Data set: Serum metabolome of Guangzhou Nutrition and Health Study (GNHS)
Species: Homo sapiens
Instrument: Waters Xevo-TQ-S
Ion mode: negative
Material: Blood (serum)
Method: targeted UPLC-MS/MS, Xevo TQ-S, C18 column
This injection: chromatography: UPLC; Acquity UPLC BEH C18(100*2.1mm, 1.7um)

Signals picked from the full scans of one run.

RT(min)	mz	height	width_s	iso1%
12.19	414.300	3.9e4	3	-
12.38	464.300	4.9e4	2	-
12.46	414.300	4.1e3	1	-
12.50	440.300	8.0e4	1	-
12.54	464.300	1.3e5	2	-
12.58	414.300	7.9e6	3	-
12.58	376.210	1.2e4	2	-
12.65	379.210	2.6e5	3	-
12.66	376.210	1.1e5	2	-
12.74	440.300	2.0e5	2	-
12.75	464.300	8.9e4	2	-
12.75	376.210	9.1e3	2	-
12.78	379.210	1.7e3	2	-
12.92	440.300	3.6e4	2	-
12.95	414.300	1.5e3	5	-
